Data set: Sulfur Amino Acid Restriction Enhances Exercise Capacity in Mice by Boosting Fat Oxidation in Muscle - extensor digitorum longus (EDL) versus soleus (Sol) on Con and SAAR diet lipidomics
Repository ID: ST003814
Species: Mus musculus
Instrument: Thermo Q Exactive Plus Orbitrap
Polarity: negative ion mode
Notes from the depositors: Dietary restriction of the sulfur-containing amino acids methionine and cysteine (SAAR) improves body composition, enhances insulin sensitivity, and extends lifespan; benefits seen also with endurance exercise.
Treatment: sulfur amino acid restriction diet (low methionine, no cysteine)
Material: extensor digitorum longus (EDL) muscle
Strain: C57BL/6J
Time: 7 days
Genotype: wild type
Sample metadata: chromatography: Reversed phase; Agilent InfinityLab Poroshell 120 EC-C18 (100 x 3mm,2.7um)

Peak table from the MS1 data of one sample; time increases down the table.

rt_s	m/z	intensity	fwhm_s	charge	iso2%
1212	830.878	7.0e4	24	-	-
1212	341.270	6.5e4	78	-	-
1212	443.227	4.9e4	7	-	-
1213	283.155	7.5e4	42	-	-
1213	519.297	6.2e4	13	-	-
1213	631.422	5.6e4	18	-	-
1215	271.192	7.6e4	35	-	-
1215	415.234	7.2e4	24	-	-
1215	825.630	7.1e4	25	-	-
1215	731.612	7.0e4	17	-	-
1215	734.941	6.9e4	24	-	-
1215	418.195	6.7e4	57	-	-
1215	761.926	5.9e4	18	-	-
1215	433.113	5.6e4	10	-	-
1215	748.063	5.3e4	8	-	-
1215	224.986	4.9e4	14	-	-
1215	797.383	4.6e4	8	-	-
1216	283.111	8.9e4	29	-	-
1216	750.061	5.9e4	41	-	-
1216	664.911	5.6e4	29	-	-
1216	519.348	5.5e4	17	-	-
1216	225.186	5.0e4	10	-	-
1217	288.998	8.9e4	20	-	-
1217	742.982	8.4e4	17	-	-
1217	201.802	7.0e4	8	-	-
1217	205.090	6.1e4	13	-	-
1217	329.124	5.8e4	15	-	-
1217	791.636	5.3e4	10	-	-
1219	982.773	7.2e4	21	-	-
1219	227.981	5.3e4	27	-	-
1219	998.863	5.0e4	10	-	-
1220	383.317	5.9e4	29	-	-
1220	459.260	4.9e4	8	-	-
1222	829.875	9.7e4	38	-	-
1222	999.771	6.4e4	15	-	-
1222	363.252	4.5e4	7	-	-
1223	805.611	6.0e4	36	-	-
1223	461.180	5.6e4	11	-	-
1224	744.265	7.0e4	13	-	-
1224	301.202	6.2e4	24	-	-
